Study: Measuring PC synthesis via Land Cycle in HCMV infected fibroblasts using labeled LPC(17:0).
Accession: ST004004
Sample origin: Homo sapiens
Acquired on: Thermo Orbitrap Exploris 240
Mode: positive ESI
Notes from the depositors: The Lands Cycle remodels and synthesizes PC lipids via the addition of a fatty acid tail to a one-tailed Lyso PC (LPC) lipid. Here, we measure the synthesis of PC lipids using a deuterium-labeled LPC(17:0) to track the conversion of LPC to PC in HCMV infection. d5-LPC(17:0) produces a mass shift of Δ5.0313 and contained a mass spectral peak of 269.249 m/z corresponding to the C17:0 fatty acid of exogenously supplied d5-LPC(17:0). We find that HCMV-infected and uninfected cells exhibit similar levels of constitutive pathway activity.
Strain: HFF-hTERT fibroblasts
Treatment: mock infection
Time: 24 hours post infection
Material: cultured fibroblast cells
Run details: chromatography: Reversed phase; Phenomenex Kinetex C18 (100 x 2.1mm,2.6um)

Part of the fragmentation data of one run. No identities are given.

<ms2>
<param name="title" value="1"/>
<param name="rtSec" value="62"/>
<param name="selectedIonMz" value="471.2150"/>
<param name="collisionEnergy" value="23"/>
<mz_array>60.9975 68.0779 95.0876 105.1314 124.8724 136.9996 184.9688 228.9355 267.7865 454.5418 471.2141</mz_array>
<intensity_array>25 25 22 23 26 31 24 28 25 25 100</intensity_array>
</ms2>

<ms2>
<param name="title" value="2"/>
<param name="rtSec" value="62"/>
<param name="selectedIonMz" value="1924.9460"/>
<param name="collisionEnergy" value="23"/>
<mz_array>154.8589 477.8396 690.1577 882.1437</mz_array>
<intensity_array>84 90 88 100</intensity_array>
</ms2>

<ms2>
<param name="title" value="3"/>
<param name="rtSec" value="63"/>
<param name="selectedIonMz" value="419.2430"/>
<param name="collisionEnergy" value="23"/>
<mz_array>72.8863 75.3573 76.7620 95.4097 97.8612 165.4753 270.2903</mz_array>
<intensity_array>92 100 80 80 81 92 84</intensity_array>
</ms2>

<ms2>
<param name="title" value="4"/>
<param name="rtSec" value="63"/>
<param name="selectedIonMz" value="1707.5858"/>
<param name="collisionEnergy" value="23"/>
<mz_array>379.8976 386.0661 430.0566 710.9158 902.4896 986.4221 1127.9934 1254.0120</mz_array>
<intensity_array>76 74 91 86 84 92 90 100</intensity_array>
</ms2>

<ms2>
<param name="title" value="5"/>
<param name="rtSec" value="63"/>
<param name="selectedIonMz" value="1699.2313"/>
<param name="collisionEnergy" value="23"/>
<mz_array>225.0412 311.1511 365.3599 411.0282 439.1300</mz_array>
<intensity_array>100 84 81 88 86</intensity_array>
</ms2>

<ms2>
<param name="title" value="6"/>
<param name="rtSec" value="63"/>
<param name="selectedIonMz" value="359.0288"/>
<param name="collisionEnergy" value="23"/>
<mz_array>55.0487 104.0017 134.8246 276.8000 310.1454 334.9325</mz_array>
<intensity_array>98 84 93 98 94 100</intensity_array>
</ms2>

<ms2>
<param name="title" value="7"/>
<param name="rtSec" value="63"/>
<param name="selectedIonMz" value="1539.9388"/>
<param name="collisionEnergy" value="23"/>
<mz_array>165.4678 215.3014 241.2588 279.7654 324.1065 327.5165 373.0493 497.6117 950.0987</mz_array>
<intensity_array>90 99 100 88 80 83 95 87 97</intensity_array>
</ms2>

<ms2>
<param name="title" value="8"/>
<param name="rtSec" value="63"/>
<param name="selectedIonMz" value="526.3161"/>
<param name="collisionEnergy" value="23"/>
<mz_array>87.8858 111.9565 255.8946 290.0330 420.4799</mz_array>
<intensity_array>92 89 87 88 100</intensity_array>
</ms2>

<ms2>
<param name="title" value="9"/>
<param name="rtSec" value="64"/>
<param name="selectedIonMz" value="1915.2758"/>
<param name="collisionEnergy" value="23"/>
<mz_array>187.7023 228.5893 294.5598 324.9481 436.6460 468.5397 478.1435 506.9040 659.7738 821.2807 891.6805 1097.1840 1220.2905 1467.4176</mz_array>
<intensity_array>72 81 78 95 73 98 78 100 76 96 79 77 81 82</intensity_array>
</ms2>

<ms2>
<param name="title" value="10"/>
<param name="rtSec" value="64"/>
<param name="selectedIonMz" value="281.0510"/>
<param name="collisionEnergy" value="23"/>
<mz_array>171.0248 198.7940 235.1321 266.7708 281.0509</mz_array>
<intensity_array>45 42 53 53 100</intensity_array>
</ms2>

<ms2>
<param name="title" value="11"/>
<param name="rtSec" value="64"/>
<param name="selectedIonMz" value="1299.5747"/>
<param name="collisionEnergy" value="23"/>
<mz_array>434.2075 488.4154 725.0038 879.5903 1290.2607</mz_array>
<intensity_array>88 85 100 87 91</intensity_array>
</ms2>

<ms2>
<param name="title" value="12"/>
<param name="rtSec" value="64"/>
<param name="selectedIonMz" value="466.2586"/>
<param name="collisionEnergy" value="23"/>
<mz_array>51.1183 58.3424 65.1347 72.3127 120.7463 135.9149</mz_array>
<intensity_array>83 86 79 90 100 96</intensity_array>
</ms2>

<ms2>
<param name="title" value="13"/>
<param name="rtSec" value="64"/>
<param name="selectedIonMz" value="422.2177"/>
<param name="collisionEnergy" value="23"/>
<mz_array>72.9833 113.8564 203.0853 371.4147 387.1577</mz_array>
<intensity_array>21 24 100 23 22</intensity_array>
</ms2>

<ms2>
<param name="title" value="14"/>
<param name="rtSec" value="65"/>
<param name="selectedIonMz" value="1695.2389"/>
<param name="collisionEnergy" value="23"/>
<mz_array>166.6914 180.9120 219.6580 256.3957 294.7937 313.2099 425.8429 691.8712 1206.9557</mz_array>
<intensity_array>89 77 79 87 83 85 93 91 100</intensity_array>
</ms2>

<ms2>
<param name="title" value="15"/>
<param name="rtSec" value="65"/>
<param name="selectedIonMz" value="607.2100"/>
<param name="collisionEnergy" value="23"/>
<mz_array>76.9909 88.9783 111.0819 193.8489</mz_array>
<intensity_array>71 100 74 86</intensity_array>
</ms2>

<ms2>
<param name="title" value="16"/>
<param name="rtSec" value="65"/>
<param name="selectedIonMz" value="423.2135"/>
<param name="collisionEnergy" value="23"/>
<mz_array>62.9073 88.9782 119.1193 209.1074 299.2537 304.6713 423.2145</mz_array>
<intensity_array>8 12 9 9 9 10 100</intensity_array>
</ms2>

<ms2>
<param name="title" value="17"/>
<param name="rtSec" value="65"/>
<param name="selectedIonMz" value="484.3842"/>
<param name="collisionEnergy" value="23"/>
<mz_array>84.9745 100.0062 110.8496 142.0464 195.9788</mz_array>
<intensity_array>83 100 98 84 92</intensity_array>
</ms2>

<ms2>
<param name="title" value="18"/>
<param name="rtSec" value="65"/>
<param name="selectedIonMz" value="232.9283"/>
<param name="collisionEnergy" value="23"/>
<mz_array>60.4269 65.6355 70.1111 72.6887 102.5518 102.7693 116.4878 151.6395 176.0263 180.6835 203.5642</mz_array>
<intensity_array>92 82 95 90 89 90 100 87 87 99 92</intensity_array>
</ms2>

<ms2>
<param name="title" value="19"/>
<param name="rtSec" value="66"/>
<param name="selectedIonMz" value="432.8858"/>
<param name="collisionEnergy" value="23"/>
<mz_array>80.9832 81.0798 120.9599 371.2319 379.1915 414.1342</mz_array>
<intensity_array>100 84 82 95 71 93</intensity_array>
</ms2>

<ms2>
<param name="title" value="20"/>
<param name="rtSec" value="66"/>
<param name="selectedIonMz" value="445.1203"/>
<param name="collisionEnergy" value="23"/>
<mz_array>101.8824 102.8586 176.9439 188.2201 352.2324 359.0287 429.0870</mz_array>
<intensity_array>31 30 25 29 30 100 37</intensity_array>
</ms2>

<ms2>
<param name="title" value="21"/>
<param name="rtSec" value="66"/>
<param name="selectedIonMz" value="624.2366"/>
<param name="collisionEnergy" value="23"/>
<mz_array>77.0965 78.9581 196.0337 217.1160 239.0957 281.3375 287.8246 295.1036 315.7224 395.8768</mz_array>
<intensity_array>68 66 63 91 100 70 71 99 65 64</intensity_array>
</ms2>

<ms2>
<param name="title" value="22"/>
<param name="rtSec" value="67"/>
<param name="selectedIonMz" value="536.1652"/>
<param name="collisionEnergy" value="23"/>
<mz_array>57.0467 111.9368 222.9180 281.0508 299.0616 415.0357</mz_array>
<intensity_array>28 25 28 36 100 56</intensity_array>
</ms2>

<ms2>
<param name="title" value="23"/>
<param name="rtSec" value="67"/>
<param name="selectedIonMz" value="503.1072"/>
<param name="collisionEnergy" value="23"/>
<mz_array>69.0218 101.1028 112.8943 119.9866 149.0452 281.0529 299.0617 383.1738 415.0365 415.3077</mz_array>
<intensity_array>27 24 26 23 25 40 100 26 93 28</intensity_array>
</ms2>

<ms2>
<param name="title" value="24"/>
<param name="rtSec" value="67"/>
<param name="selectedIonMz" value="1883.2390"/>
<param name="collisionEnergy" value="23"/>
<mz_array>175.4355 226.7801 259.3198 279.4431 345.6649 352.9377 626.7201 1117.3141</mz_array>
<intensity_array>86 74 75 98 100 85 88 88</intensity_array>
</ms2>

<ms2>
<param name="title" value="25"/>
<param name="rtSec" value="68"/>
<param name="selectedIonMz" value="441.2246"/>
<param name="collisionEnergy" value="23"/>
<mz_array>100.9718 129.0810 158.0125 305.8367 441.2245</mz_array>
<intensity_array>4 4 5 5 100</intensity_array>
</ms2>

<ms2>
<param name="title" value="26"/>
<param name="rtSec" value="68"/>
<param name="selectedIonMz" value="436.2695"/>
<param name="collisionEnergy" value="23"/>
<mz_array>50.2284 77.8889 84.5109 100.7807 107.0906 124.7460 237.3092</mz_array>
<intensity_array>87 89 79 85 100 93 83</intensity_array>
</ms2>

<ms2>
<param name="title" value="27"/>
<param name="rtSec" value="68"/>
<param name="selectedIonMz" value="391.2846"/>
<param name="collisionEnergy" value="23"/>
<mz_array>59.1091 62.9260 64.8733 86.4081 88.9780 103.7864 107.2863 148.7067 167.5928 187.3232 333.1725</mz_array>
<intensity_array>62 68 63 65 100 66 62 68 74 58 69</intensity_array>
</ms2>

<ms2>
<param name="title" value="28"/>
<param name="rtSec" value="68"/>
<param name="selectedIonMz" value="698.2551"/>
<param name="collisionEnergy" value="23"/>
<mz_array>221.0844 239.0948 295.1027 297.9357 311.3259 324.2287 368.7340 369.1205 472.1733 518.5914</mz_array>
<intensity_array>65 71 96 35 36 36 38 100 37 38</intensity_array>
</ms2>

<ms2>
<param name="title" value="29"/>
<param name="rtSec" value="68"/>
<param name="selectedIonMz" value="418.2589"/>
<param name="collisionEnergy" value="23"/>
<mz_array>119.1460 154.9421 200.7679 264.0003 312.9944 402.3300</mz_array>
<intensity_array>91 97 95 99 98 100</intensity_array>
</ms2>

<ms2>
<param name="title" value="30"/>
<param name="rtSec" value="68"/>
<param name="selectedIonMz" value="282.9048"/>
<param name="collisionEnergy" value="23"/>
<mz_array>55.9816 56.3712 61.8650 73.1446 97.5878 144.3849 158.5205 168.7909 210.4289 222.3941</mz_array>
<intensity_array>99 84 100 92 89 83 92 89 93 87</intensity_array>
</ms2>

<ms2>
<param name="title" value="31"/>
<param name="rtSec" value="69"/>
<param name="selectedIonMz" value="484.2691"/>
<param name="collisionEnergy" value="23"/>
<mz_array>52.0811 53.9196 65.9390 133.0452 223.2088 386.4754 484.2740</mz_array>
<intensity_array>44 35 36 45 41 42 100</intensity_array>
</ms2>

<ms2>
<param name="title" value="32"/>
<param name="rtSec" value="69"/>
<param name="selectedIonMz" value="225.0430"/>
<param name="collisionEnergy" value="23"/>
<mz_array>224.9778 225.0431 225.1125 225.1965</mz_array>
<intensity_array>30 100 19 74</intensity_array>
</ms2>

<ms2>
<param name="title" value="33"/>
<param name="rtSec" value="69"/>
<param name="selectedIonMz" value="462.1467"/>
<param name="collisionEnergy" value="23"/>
<mz_array>87.8733 180.2072 196.1343 199.1983 286.7263 387.9266</mz_array>
<intensity_array>90 93 100 94 90 94</intensity_array>
</ms2>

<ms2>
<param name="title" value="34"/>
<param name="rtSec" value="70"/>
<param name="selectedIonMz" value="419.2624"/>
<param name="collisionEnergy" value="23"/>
<mz_array>50.1618 58.7109 70.6425 83.5214 138.8694 144.9585 154.9227</mz_array>
<intensity_array>81 80 93 99 78 83 100</intensity_array>
</ms2>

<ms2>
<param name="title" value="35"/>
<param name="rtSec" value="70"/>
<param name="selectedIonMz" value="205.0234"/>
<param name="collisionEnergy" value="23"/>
<mz_array>84.8738 88.9781 205.0229</mz_array>
<intensity_array>10 29 100</intensity_array>
</ms2>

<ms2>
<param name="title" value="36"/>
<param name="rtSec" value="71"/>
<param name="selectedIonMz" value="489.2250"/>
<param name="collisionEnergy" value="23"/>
<mz_array>98.0349 130.9652 186.0715 236.2180 400.9807 418.9978 460.7725 489.2254</mz_array>
<intensity_array>9 8 7 10 9 9 8 100</intensity_array>
</ms2>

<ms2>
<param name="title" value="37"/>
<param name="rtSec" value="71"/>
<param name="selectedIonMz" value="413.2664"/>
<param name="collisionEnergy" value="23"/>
<mz_array>168.7904 221.2694 392.4179 413.2658</mz_array>
<intensity_array>22 19 21 100</intensity_array>
</ms2>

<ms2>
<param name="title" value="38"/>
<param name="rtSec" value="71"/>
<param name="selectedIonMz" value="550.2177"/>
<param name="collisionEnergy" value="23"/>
<mz_array>63.3422 74.8077 79.2710 93.7368 95.1718 103.6728 157.9985 272.2858 367.5760</mz_array>
<intensity_array>77 100 79 92 96 94 76 93 88</intensity_array>
</ms2>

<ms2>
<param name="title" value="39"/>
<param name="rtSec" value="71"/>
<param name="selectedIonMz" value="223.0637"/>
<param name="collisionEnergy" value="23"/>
<mz_array>113.8946 117.0791 219.0974 223.0638</mz_array>
<intensity_array>12 12 11 100</intensity_array>
</ms2>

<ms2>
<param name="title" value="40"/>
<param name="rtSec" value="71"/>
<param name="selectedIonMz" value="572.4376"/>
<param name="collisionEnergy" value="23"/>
<mz_array>84.0292 104.0478 162.0230 206.1413 273.2441 282.1127</mz_array>
<intensity_array>97 100 87 86 91 82</intensity_array>
</ms2>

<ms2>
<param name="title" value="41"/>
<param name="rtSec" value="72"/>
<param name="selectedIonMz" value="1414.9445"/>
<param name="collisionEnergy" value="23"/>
<mz_array>165.3409 200.7565 205.5438 250.6148 307.6460 461.1667 1079.2058</mz_array>
<intensity_array>96 91 92 77 100 84 90</intensity_array>
</ms2>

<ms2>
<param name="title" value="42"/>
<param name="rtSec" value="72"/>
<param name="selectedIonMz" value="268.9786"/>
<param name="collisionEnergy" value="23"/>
<mz_array>51.5143 55.5143 147.6981 173.5922 195.2315 264.4825</mz_array>
<intensity_array>100 88 96 87 94 93</intensity_array>
</ms2>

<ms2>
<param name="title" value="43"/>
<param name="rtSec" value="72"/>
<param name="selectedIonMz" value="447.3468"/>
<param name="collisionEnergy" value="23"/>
<mz_array>71.4881 89.7177 177.1389 182.5585 294.2291 390.1297</mz_array>
<intensity_array>79 83 88 92 79 100</intensity_array>
</ms2>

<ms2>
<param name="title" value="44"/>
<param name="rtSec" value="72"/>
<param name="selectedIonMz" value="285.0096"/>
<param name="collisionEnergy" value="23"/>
<mz_array>55.0127 62.9575 126.9979 243.2363</mz_array>
<intensity_array>81 92 100 88</intensity_array>
</ms2>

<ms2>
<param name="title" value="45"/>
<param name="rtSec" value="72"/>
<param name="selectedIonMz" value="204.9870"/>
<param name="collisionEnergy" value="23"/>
<mz_array>68.3805 85.8367 88.9780 90.7131 116.3021 117.4085 204.9869</mz_array>
<intensity_array>12 11 25 10 10 10 100</intensity_array>
</ms2>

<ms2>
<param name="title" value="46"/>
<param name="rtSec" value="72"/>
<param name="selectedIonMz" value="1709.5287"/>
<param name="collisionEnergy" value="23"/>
<mz_array>151.8976 197.7284 247.4301 255.5729 340.1368 601.7320 644.3293 1635.9738</mz_array>
<intensity_array>89 85 85 100 91 92 89 89</intensity_array>
</ms2>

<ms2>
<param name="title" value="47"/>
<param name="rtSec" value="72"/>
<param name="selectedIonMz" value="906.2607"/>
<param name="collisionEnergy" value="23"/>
<mz_array>111.8405 153.8549 355.0696 372.1754 380.7511</mz_array>
<intensity_array>69 72 91 81 100</intensity_array>
</ms2>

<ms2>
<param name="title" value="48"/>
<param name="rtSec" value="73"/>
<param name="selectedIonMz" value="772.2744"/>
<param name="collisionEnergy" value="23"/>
<mz_array>80.9481 86.9409 88.9783 136.8221 169.8464 173.1650 186.9958 706.8456 758.1165</mz_array>
<intensity_array>100 80 93 88 81 88 80 92 96</intensity_array>
</ms2>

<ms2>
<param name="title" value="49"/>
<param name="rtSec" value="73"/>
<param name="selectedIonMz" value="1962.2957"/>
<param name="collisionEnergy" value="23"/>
<mz_array>152.1650 154.9946 155.6557 203.0850 351.5428 452.0397 564.2849 573.6624 629.7750 643.8917 760.7676 984.8994 1140.6351 1260.5612</mz_array>
<intensity_array>44 41 43 100 42 48 45 45 40 46 42 50 52 50</intensity_array>
</ms2>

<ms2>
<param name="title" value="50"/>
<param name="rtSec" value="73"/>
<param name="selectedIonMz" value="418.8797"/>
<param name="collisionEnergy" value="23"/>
<mz_array>57.7367 62.4413 62.7956 78.7181 79.1848 85.6696 133.4641 205.0901 211.6491 240.7908 254.8335 293.6060</mz_array>
<intensity_array>94 94 99 81 100 86 85 82 98 89 95 93</intensity_array>
</ms2>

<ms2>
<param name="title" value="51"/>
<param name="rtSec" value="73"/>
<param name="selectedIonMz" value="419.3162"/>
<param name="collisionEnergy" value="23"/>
<mz_array>67.9912 103.0892 104.8796 128.1666 149.1744 198.9239 202.0656 260.1766 277.2996</mz_array>
<intensity_array>60 63 56 59 58 56 100 55 56</intensity_array>
</ms2>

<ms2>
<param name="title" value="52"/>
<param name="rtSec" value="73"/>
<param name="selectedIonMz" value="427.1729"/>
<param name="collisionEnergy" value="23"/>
<mz_array>64.8992 97.0662 103.1431 133.9945 142.9272 268.7708 324.1980 381.0589 427.1727</mz_array>
<intensity_array>21 20 22 24 20 24 21 24 100</intensity_array>
</ms2>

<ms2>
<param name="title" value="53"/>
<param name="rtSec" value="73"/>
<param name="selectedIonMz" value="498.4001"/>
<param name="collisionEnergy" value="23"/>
<mz_array>57.0542 115.9844 124.9193 364.8976 397.4269</mz_array>
<intensity_array>75 92 85 100 86</intensity_array>
</ms2>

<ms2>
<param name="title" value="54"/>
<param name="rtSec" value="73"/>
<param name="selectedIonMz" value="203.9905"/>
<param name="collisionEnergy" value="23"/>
<mz_array>47.9410 80.9333 128.9798 203.9904</mz_array>
<intensity_array>13 12 14 100</intensity_array>
</ms2>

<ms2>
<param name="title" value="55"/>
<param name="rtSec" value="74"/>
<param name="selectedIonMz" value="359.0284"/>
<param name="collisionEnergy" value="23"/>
<mz_array>76.9560 95.0854 307.2142</mz_array>
<intensity_array>100 87 91</intensity_array>
</ms2>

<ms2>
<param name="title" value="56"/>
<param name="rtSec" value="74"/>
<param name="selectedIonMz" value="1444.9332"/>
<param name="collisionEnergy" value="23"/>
<mz_array>202.2379 206.1134 220.8966 266.0205 385.1120 609.2818 632.8559 638.3384 926.3864 1024.2296 1053.1989</mz_array>
<intensity_array>78 66 62 76 64 70 74 90 76 76 100</intensity_array>
</ms2>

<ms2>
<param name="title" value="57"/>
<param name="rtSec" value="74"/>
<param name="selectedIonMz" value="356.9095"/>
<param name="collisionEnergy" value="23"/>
<mz_array>71.0190 73.0468 91.0577 101.0336 102.9401 109.9118 141.9322 162.1343 171.9416 204.8421 287.0074</mz_array>
<intensity_array>30 52 38 40 32 32 31 33 31 33 100</intensity_array>
</ms2>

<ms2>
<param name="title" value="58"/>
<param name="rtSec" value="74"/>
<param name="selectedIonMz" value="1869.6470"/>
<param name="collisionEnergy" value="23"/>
<mz_array>187.6637 188.6008 275.3705 534.1320 640.4380 1665.4158</mz_array>
<intensity_array>80 79 84 97 100 94</intensity_array>
</ms2>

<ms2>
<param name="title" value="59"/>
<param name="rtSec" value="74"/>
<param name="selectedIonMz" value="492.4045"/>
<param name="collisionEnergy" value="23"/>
<mz_array>202.9107 213.9856 386.9662 435.9357</mz_array>
<intensity_array>67 85 100 70</intensity_array>
</ms2>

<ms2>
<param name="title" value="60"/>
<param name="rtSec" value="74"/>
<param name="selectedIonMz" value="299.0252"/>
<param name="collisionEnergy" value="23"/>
<mz_array>106.1257 225.1278 281.0515</mz_array>
<intensity_array>91 100 90</intensity_array>
</ms2>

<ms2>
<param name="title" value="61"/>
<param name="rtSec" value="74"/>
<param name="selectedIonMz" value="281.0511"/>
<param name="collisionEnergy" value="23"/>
<mz_array>105.1166 132.9443 194.8374 281.0511</mz_array>
<intensity_array>37 35 37 100</intensity_array>
</ms2>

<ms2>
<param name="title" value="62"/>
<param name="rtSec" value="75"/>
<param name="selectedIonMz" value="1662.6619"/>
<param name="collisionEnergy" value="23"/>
<mz_array>155.7950 177.0800 344.6540 349.8842 361.6828 368.8358 634.4629</mz_array>
<intensity_array>97 94 92 89 91 90 100</intensity_array>
</ms2>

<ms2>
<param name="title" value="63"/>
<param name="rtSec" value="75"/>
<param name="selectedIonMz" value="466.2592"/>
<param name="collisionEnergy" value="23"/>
<mz_array>53.7096 55.2047 59.6174 71.0319 84.3766 90.6593 95.2613 118.0188 146.2243 153.5328 167.6802 172.8504</mz_array>
<intensity_array>83 82 83 85 98 78 88 77 84 91 100 83</intensity_array>
</ms2>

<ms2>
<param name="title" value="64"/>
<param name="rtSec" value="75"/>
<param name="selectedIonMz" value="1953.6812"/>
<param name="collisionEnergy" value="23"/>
<mz_array>167.0129 234.4980 292.8153 320.6409 345.8979 349.6710 376.6451 384.0612 448.6925 746.6890 831.6706 1331.1301 1447.3737 1591.7303</mz_array>
<intensity_array>84 81 83 92 84 89 100 84 77 77 83 86 80 98</intensity_array>
</ms2>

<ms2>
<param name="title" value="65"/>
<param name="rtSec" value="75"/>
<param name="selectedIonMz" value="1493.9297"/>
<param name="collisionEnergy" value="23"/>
<mz_array>160.9055 170.7910 172.7889 293.8630 355.4023 389.1455 427.8682 529.8159 619.1523 732.4651</mz_array>
<intensity_array>88 97 88 90 93 96 96 95 91 100</intensity_array>
</ms2>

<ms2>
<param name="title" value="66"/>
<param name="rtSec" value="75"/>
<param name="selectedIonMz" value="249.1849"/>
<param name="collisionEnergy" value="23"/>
<mz_array>51.4857 100.6968 113.7194 148.8414 168.3644 243.6213 249.1848</mz_array>
<intensity_array>34 35 29 29 34 29 100</intensity_array>
</ms2>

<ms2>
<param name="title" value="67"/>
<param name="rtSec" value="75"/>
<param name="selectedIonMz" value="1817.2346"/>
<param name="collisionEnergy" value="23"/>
<mz_array>190.3485 200.1929 210.2923 267.5425 524.4368 544.4717 606.7369 618.9036 952.9854 1021.0297 1071.7300 1093.4110</mz_array>
<intensity_array>90 77 90 83 94 84 82 85 100 89 88 93</intensity_array>
</ms2>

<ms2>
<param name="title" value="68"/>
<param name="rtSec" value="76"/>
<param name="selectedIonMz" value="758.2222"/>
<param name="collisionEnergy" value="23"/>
<mz_array>149.0452 221.0850 225.0430 239.0953 281.0508 295.1045 299.0617 341.0180 355.0700 359.0287 415.0369 429.0887 503.1071 758.2255</mz_array>
<intensity_array>16 22 10 19 44 7 100 20 46 41 48 76 72 9</intensity_array>
</ms2>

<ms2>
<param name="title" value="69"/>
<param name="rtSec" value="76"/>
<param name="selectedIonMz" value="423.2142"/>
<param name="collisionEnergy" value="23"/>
<mz_array>181.1053 255.7376 293.9781 423.2139</mz_array>
<intensity_array>11 12 10 100</intensity_array>
</ms2>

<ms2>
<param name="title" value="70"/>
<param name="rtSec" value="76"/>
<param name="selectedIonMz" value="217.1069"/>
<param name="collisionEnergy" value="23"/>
<mz_array>68.0920 132.8503 155.0704 199.0164 217.1059</mz_array>
<intensity_array>31 24 40 25 100</intensity_array>
</ms2>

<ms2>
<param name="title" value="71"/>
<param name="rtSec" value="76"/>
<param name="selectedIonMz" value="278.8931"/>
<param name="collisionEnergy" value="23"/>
<mz_array>236.9824</mz_array>
<intensity_array>100</intensity_array>
</ms2>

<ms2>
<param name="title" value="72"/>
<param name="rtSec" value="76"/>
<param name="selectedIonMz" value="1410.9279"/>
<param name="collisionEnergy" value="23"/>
<mz_array>264.0761 284.8866 806.9753 946.2736 1378.2524</mz_array>
<intensity_array>89 100 75 83 84</intensity_array>
</ms2>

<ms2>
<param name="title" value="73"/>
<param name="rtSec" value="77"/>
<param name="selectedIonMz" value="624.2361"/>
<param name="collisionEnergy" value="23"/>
<mz_array>88.9782 90.0162 96.9550 183.0610 239.0951 295.1029 296.0769 571.3586 584.0120 589.1625 616.8174</mz_array>
<intensity_array>84 85 71 83 88 100 73 90 75 82 80</intensity_array>
</ms2>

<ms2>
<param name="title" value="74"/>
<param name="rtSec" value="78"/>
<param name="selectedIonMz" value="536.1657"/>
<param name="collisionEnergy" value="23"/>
<mz_array>72.0020 155.8517 281.0503 299.0620 301.8458 415.0368 521.3868</mz_array>
<intensity_array>25 25 33 100 31 56 29</intensity_array>
</ms2>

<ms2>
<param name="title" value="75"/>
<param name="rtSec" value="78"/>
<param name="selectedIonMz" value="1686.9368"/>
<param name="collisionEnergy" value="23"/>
<mz_array>184.8704 207.9106 296.0714 296.3612 300.9353 532.9641 679.5103 823.9715 1076.2754</mz_array>
<intensity_array>79 82 86 92 80 83 100 87 89</intensity_array>
</ms2>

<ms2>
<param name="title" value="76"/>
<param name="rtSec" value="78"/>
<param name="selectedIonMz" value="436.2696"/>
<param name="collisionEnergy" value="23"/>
<mz_array>56.0020 56.9958 112.1443 186.7808 202.0657 290.8590</mz_array>
<intensity_array>51 41 50 46 100 45</intensity_array>
</ms2>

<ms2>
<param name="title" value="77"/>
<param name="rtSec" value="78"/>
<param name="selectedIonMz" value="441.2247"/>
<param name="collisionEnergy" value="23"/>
<mz_array>62.0762 115.0571 202.8269 253.8418 329.7347 351.1019 394.1324 441.2244</mz_array>
<intensity_array>5 5 5 6 5 6 4 100</intensity_array>
</ms2>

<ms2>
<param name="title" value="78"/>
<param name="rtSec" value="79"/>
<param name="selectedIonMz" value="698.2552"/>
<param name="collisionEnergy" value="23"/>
<mz_array>78.8932 88.9784 115.0496 123.0296 221.0843 237.1510 239.0951 295.1034 369.1220 400.1292 474.9577 644.8994</mz_array>
<intensity_array>37 44 35 41 40 33 100 89 61 35 34 40</intensity_array>
</ms2>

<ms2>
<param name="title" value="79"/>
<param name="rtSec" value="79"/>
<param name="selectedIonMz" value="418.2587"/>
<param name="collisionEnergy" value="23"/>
<mz_array>61.1437 62.5165 65.1666 68.1575 79.6947 151.9598 270.6521 329.4285</mz_array>
<intensity_array>88 82 100 83 84 99 98 88</intensity_array>
</ms2>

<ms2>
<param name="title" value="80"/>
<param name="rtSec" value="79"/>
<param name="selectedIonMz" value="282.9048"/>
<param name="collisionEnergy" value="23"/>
<mz_array>277.9809</mz_array>
<intensity_array>100</intensity_array>
</ms2>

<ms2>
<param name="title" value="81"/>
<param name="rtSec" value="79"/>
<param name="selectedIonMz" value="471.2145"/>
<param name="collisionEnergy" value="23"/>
<mz_array>198.9626 249.1137 320.1331 343.8665 352.9610 452.2703 471.2151</mz_array>
<intensity_array>24 22 26 30 26 24 100</intensity_array>
</ms2>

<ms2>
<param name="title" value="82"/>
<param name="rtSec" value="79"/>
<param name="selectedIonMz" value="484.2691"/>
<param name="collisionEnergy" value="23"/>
<mz_array>67.0911 78.9690 134.8362 325.0292 462.9414 475.3933 484.2749</mz_array>
<intensity_array>26 28 28 28 34 28 100</intensity_array>
</ms2>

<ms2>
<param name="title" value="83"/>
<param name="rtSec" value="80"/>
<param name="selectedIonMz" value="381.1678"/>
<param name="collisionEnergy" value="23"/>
<mz_array>134.1386 287.2847 300.8700 316.7346 377.3133 381.1674</mz_array>
<intensity_array>7 9 7 7 7 100</intensity_array>
</ms2>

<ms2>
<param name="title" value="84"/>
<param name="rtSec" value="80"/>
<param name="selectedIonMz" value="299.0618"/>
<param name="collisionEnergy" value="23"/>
<mz_array>75.0850 83.0015 114.0463 225.1275 273.7876</mz_array>
<intensity_array>81 75 84 100 84</intensity_array>
</ms2>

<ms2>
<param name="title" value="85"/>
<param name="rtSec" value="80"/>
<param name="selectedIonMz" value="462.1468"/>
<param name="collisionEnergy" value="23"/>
<mz_array>52.9661 53.0707 70.0515 197.0261 317.0294 390.9197</mz_array>
<intensity_array>91 78 85 100 81 97</intensity_array>
</ms2>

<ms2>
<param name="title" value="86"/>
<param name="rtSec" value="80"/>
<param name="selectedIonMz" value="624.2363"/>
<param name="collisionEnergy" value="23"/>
<mz_array>67.7326 67.8212 87.2269 88.2461 99.2877 132.2605 189.6313</mz_array>
<intensity_array>80 100 85 78 83 91 79</intensity_array>
</ms2>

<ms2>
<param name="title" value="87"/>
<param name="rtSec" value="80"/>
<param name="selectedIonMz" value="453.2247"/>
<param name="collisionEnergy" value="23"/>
<mz_array>60.9233 92.8886 169.9972 201.9344 295.1225 315.8603 453.2254</mz_array>
<intensity_array>28 27 26 24 26 25 100</intensity_array>
</ms2>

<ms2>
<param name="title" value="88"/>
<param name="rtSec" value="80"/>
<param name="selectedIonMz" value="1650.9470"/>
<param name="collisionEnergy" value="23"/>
<mz_array>163.4032 187.2466 203.0853 218.1231 297.9670 476.0089 528.9877 1054.7306 1295.6462</mz_array>
<intensity_array>20 24 100 23 24 19 22 25 24</intensity_array>
</ms2>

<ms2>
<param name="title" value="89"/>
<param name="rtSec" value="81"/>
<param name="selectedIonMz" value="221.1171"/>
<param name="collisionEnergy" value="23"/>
<mz_array>66.0945 90.9766 215.1659 221.1172</mz_array>
<intensity_array>6 24 5 100</intensity_array>
</ms2>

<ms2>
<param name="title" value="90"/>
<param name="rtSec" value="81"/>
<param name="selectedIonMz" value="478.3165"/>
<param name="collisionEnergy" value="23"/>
<mz_array>51.3999 53.2818 62.5918 65.0009 98.6330 109.5413 110.5266 121.5555 122.1799 125.6665 161.3858 184.5089 186.4680 344.7310</mz_array>
<intensity_array>85 90 98 84 86 88 100 96 88 92 83 95 88 89</intensity_array>
</ms2>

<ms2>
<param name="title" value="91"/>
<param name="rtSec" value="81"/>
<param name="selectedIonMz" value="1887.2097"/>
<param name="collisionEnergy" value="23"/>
<mz_array>189.9751 219.0632 228.0692 291.5410 494.4345 637.0933</mz_array>
<intensity_array>92 87 94 95 86 100</intensity_array>
</ms2>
